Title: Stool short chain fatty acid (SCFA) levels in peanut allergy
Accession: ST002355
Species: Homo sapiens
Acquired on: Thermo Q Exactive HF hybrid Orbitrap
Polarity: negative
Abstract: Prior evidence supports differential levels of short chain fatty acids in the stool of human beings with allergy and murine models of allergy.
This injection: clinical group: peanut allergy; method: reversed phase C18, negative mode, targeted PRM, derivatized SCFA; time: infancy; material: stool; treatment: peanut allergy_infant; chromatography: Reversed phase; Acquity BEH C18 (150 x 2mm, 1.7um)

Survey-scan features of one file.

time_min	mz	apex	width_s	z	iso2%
10.04	249.905	5.6e3	16	-	-
10.04	248.891	5.0e3	15	-	-
10.05	339.911	6.2e3	7	-	-
10.05	411.856	5.5e3	30	-	-
10.05	380.924	4.8e3	16	-	-
10.05	280.939	5.1e3	6	-	-
10.06	256.939	7.2e3	12	-	-
10.07	192.945	5.3e3	9	-	-
10.07	262.852	5.0e3	8	-	-
10.07	210.096	2.9e4	4	-	-
10.07	275.907	5.3e3	35	-	-
10.07	355.862	4.9e3	13	-	-
10.07	256.021	4.9e3	7	-	-
10.08	215.930	2.2e4	3	-	-
10.08	190.948	2.0e4	3	-	-
10.08	256.102	7.2e3	3	-	-
10.08	354.958	6.4e3	49	-	-
10.08	284.932	5.2e3	13	-	-
10.08	217.928	2.5e4	3	-	-
10.08	364.879	5.3e3	29	-	-
10.08	210.930	5.1e3	6	-	-
10.08	468.897	5.0e3	5	-	-
10.08	192.971	4.7e3	1	-	-
10.08	489.830	4.6e3	5	-	-
10.09	355.159	5.9e3	7	-	-
10.09	393.081	7.3e3	3	-	-
10.09	368.115	5.7e3	1	-	-
10.09	330.085	2.7e4	3	1	-
10.09	241.145	5.4e3	7	-	-
10.10	190.948	1.7e4	2	-	-
10.10	341.096	6.2e3	3	-	-
10.10	239.129	5.2e3	49	-	-
10.10	183.913	5.1e3	9	-	-
10.10	248.888	4.7e3	24	-	-
10.10	340.824	2.5e4	5	-	-
10.10	338.826	1.2e4	5	-	-
10.10	227.967	4.7e3	11	-	-
10.11	165.043	1.2e4	3	-	-
10.11	342.822	1.2e4	5	-	-
10.11	227.042	7.7e3	3	-	-
10.11	181.017	7.2e3	8	-	-
10.11	271.902	5.7e3	15	-	-
10.11	323.901	4.9e3	35	-	-
10.11	311.852	5.3e3	22	-	-
10.11	478.866	4.7e3	9	-	-
10.11	166.926	4.6e3	2	-	-
10.12	460.858	5.4e3	14	-	-
10.12	410.861	5.3e3	6	-	-
10.12	361.955	1.0e4	3	-	-
10.12	363.953	8.2e3	3	-	-
10.13	157.086	4.5e3	9	-	-
10.13	174.915	1.8e4	1	-	-
10.14	169.086	1.3e4	9	-	-
10.14	186.914	4.9e3	11	-	-
10.15	473.253	2.0e4	2	1	-
10.15	196.947	6.5e3	5	-	-
10.15	159.102	6.1e3	20	-	-
10.15	323.939	5.7e3	9	-	-
10.15	329.908	5.7e3	2	-	-
10.15	360.975	5.6e3	9	-	-
10.15	352.873	5.2e3	38	-	-
10.15	194.966	4.6e3	3	-	-
10.15	308.908	5.0e3	8	-	-
10.16	320.872	4.8e3	13	-	-
10.16	236.104	4.8e3	9	-	-
10.16	174.997	1.9e4	11	-	-
10.16	235.991	1.2e4	11	-	-
10.16	181.016	9.5e3	5	-	-
10.16	317.109	9.1e3	3	-	-
10.16	339.911	7.4e3	9	-	-
10.16	341.197	5.8e3	2	-	-
10.16	243.012	5.4e3	11	-	-
10.16	365.890	4.8e3	3	-	-
10.16	207.985	4.6e3	15	-	-
10.17	301.058	1.2e4	3	-	-
10.18	165.055	1.4e4	11	-	-
10.18	314.090	5.6e3	3	-	-
10.18	262.852	4.9e3	12	-	-
10.19	435.895	5.3e3	25	-	-
10.19	242.875	8.1e3	3	-	-
10.19	196.946	5.7e3	3	-	-
10.20	339.912	7.1e3	7	-	-
10.20	394.977	5.1e3	17	-	-
10.20	272.955	4.7e3	14	-	-
10.20	423.844	4.6e3	3	-	-
10.21	443.097	5.6e3	3	-	-
10.21	272.945	5.0e3	21	-	-
10.22	269.053	6.2e3	2	-	-
10.23	344.980	5.2e3	15	-	-
10.23	199.002	5.0e3	6	-	-
10.23	205.087	1.1e4	8	-	-
10.23	156.895	5.0e3	2	-	-
10.23	248.891	4.8e3	2	-	-
10.24	289.891	4.8e3	6	-	-
10.24	366.888	5.5e3	15	-	-
10.24	410.813	4.9e3	5	-	-
10.24	185.006	4.8e3	13	-	-
10.25	174.997	1.9e4	4	-	-
10.25	161.035	1.7e4	3	-	-
10.25	235.991	1.3e4	4	-	-
10.25	181.016	9.0e3	4	-	-
10.25	235.864	6.4e3	1	-	-
10.25	243.011	5.1e3	11	-	-
10.25	335.173	4.6e3	2	-	-
10.26	199.899	6.7e3	15	-	-
10.26	242.875	9.3e3	2	-	-
10.26	327.164	8.5e3	26	-	-
10.26	234.158	6.9e3	9	-	-
10.26	202.961	6.0e3	24	-	-
10.26	334.912	5.9e3	16	-	-
10.27	445.149	8.4e3	3	-	-
10.27	217.963	1.3e4	2	-	-
10.28	318.093	2.3e4	3	1	-
10.28	249.905	6.3e3	5	-	-
10.28	462.880	5.5e3	21	-	-
10.28	317.893	5.0e3	18	-	-
10.28	416.848	4.9e3	17	-	-
10.29	381.089	6.6e3	3	-	-
10.29	211.098	4.9e3	22	-	-
10.29	387.877	4.7e3	9	-	-
10.29	195.924	4.7e3	24	-	-
10.29	174.998	1.4e4	1	-	-
10.29	180.930	8.6e3	3	-	-
10.29	247.963	4.9e3	1	-	-
10.29	315.074	1.4e4	3	-	-
10.29	378.070	5.0e3	2	-	-
10.29	489.830	4.6e3	13	-	-
10.30	225.150	4.6e3	3	-	-
10.30	323.116	2.6e4	3	-	-
10.30	386.111	6.6e3	2	-	-
10.31	295.882	5.2e3	20	-	-
10.31	156.895	4.8e3	9	-	-
10.31	369.121	8.7e3	3	-	-
10.31	352.873	5.0e3	2	-	-
10.31	168.920	4.9e3	3	-	-
10.31	154.918	4.8e3	10	-	-
10.31	287.913	4.7e3	21	-	-
10.32	324.119	4.9e3	2	-	-
10.33	215.010	1.7e4	1	-	-
10.33	348.860	5.4e3	18	-	-
10.33	316.888	5.0e3	12	-	-
10.34	174.996	1.8e4	7	-	-
10.34	242.876	9.0e3	7	-	-
10.34	181.015	9.0e3	8	-	-
10.34	262.852	5.0e3	3	-	-
10.34	415.867	5.1e3	2	-	-
10.35	241.145	6.1e3	6	-	-
10.35	190.888	4.8e3	7	-	-
10.35	235.989	1.3e4	7	-	-
10.36	327.218	1.3e4	3	-	-
10.36	263.917	4.9e3	3	-	-
10.36	455.143	4.6e3	2	-	-
10.37	215.051	2.6e4	6	1	-
10.37	173.118	1.4e4	7	-	-
10.37	239.015	5.5e3	14	-	-
10.37	157.086	5.2e3	11	-	-
10.37	272.955	4.7e3	9	-	-
10.37	217.144	1.1e4	9	-	-
10.37	321.943	6.2e3	8	-	-
10.37	202.961	5.3e3	6	-	-
10.37	355.856	4.9e3	13	-	-
10.38	261.189	6.5e3	3	-	-
10.38	280.939	5.3e3	16	-	-
10.38	150.934	4.7e3	5	-	-
10.38	379.081	1.2e4	2	-	-
10.39	366.931	5.0e3	17	-	-
10.39	186.914	5.1e3	8	-	-
10.39	285.208	4.7e3	7	-	-
10.40	174.914	2.0e4	12	-	-
10.40	235.862	1.3e4	13	-	-
10.40	210.929	4.7e3	5	-	-
10.40	247.887	5.5e3	8	-	-
10.40	191.107	4.9e3	9	-	-
10.42	277.907	4.9e3	16	-	-
10.42	215.010	1.6e4	4	-	-
10.42	199.134	7.7e3	11	-	-
10.42	181.017	6.7e3	3	-	-
10.42	327.192	4.6e3	5	-	-
10.44	327.218	1.3e4	3	-	-
10.44	416.848	4.7e3	2	-	-
10.45	280.899	5.7e3	6	-	-
10.45	365.890	5.5e3	1	-	-
10.45	232.998	5.3e3	22	-	-
10.45	397.117	6.2e3	3	-	-
10.45	351.901	5.5e3	38	-	-
10.45	202.961	4.6e3	8	-	-
10.46	221.082	9.6e3	6	-	-
10.46	339.912	7.9e3	6	-	-
10.46	308.908	4.6e3	13	-	-
10.46	174.997	1.9e4	4	-	-
10.46	235.991	1.3e4	7	-	-
10.46	243.012	5.7e3	8	-	-
10.46	166.926	4.8e3	2	-	-
10.46	447.128	9.1e3	3	-	-
10.46	252.884	5.1e3	7	-	-
10.47	466.875	5.9e3	34	-	-
10.48	350.173	5.5e3	2	-	-
10.48	354.897	5.4e3	10	-	-
10.48	219.931	5.2e3	33	-	-
10.48	174.915	1.6e4	1	-	-
